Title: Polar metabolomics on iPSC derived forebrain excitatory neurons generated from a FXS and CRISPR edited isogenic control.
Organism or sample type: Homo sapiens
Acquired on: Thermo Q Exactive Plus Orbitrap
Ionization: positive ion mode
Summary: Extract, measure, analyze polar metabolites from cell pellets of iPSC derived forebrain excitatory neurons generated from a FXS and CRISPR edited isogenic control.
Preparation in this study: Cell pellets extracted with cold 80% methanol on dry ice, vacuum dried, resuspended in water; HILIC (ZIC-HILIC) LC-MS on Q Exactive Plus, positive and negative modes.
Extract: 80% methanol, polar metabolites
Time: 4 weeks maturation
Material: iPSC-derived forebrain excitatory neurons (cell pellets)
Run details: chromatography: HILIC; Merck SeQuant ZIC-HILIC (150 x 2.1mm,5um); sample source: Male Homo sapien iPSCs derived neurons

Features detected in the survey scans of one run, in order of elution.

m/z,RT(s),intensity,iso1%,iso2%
156.138,145,1.1e5,-,-
342.336,145,8.7e4,-,-
787.666,145,8.1e4,-,-
218.175,145,7.1e4,-,-
255.122,145,6.9e4,-,-
200.128,145,6.4e4,-,-
149.096,147,4.9e5,-,-
344.228,147,4.3e5,-,-
266.161,147,3.6e5,-,-
611.189,147,1.9e5,-,-
142.123,147,4.9e4,-,-
131.086,148,4.4e5,-,-
221.170,148,3.0e5,-,-
219.057,148,2.4e5,-,-
212.164,148,2.0e5,-,-
131.162,148,1.7e5,-,-
275.139,148,1.6e5,-,-
354.202,148,1.4e5,-,-
234.134,148,1.3e5,-,-
400.244,148,1.3e5,-,-
327.201,148,1.1e5,-,-
254.139,148,8.4e4,-,-
168.102,148,5.7e4,-,-
353.207,148,4.7e4,-,-
283.175,149,3.8e5,-,-
300.202,149,3.3e5,-,-
558.248,149,2.9e5,-,-
158.118,149,2.7e5,-,-
198.149,149,2.0e5,-,-
201.112,149,1.9e5,-,-
222.112,149,1.7e5,-,-
196.097,149,1.5e5,-,-
218.139,149,1.4e5,-,-
365.207,149,1.2e5,-,-
257.149,149,1.1e5,-,-
152.107,149,8.2e4,-,-
202.144,149,7.7e4,-,-
185.201,149,7.0e4,-,-
137.059,149,6.6e4,-,-
534.488,149,5.6e4,-,-
488.154,151,3.8e5,-,-
280.154,151,3.3e5,-,-
246.124,151,2.1e5,-,-
526.221,151,2.1e5,-,-
657.234,151,2.0e5,-,-
261.131,151,2.0e5,-,-
256.175,151,1.8e5,-,-
274.092,151,1.3e5,-,-
228.123,151,1.3e5,-,-
140.107,151,1.1e5,-,-
199.097,151,9.6e4,-,-
212.128,151,9.3e4,-,-
240.123,151,9.0e4,-,-
111.044,151,8.5e4,-,-
231.170,151,8.3e4,-,-
305.157,151,7.0e4,-,-
165.076,152,3.3e5,-,-
330.191,152,2.3e5,-,-
285.133,152,1.9e5,-,-
129.055,152,1.2e5,-,-
534.524,152,5.4e4,-,-
307.115,154,3.5e5,-,-
71.074,154,1.7e5,-,-
114.086,154,9.3e4,-,-
301.128,154,7.5e4,-,-
212.104,154,6.8e4,-,-
230.139,154,6.5e4,-,-
212.087,154,6.2e4,-,-
214.144,154,5.9e4,-,-
340.284,154,5.4e4,-,-
269.211,154,4.7e4,-,-
172.133,155,1.3e5,-,-
296.258,155,4.4e4,-,-
104.104,157,1.1e5,-,-
323.110,157,9.5e4,-,-
298.274,157,6.3e4,-,-
781.555,157,4.0e4,-,-
155.118,158,1.9e5,-,-
222.116,158,1.3e5,-,-
115.089,158,9.1e4,-,-
212.084,158,8.8e4,-,-
430.389,158,8.7e4,-,-
238.199,158,7.2e4,-,-
259.190,158,6.3e4,-,-
212.149,158,6.0e4,-,-
244.059,158,5.8e4,-,-
388.341,158,4.5e4,-,-
217.104,159,4.2e5,-,-
192.138,159,2.7e5,-,-
360.362,159,2.1e5,27,-
96.081,159,1.3e5,-,-
206.154,159,7.7e4,-,-
228.159,159,6.3e4,-,-
227.175,159,4.7e4,-,-
546.525,159,4.0e4,-,-
267.145,161,1.3e5,-,-
84.509,161,1.1e5,-,-
843.159,161,1.1e5,40,-
200.145,161,8.3e4,-,-
330.059,161,8.1e4,-,-
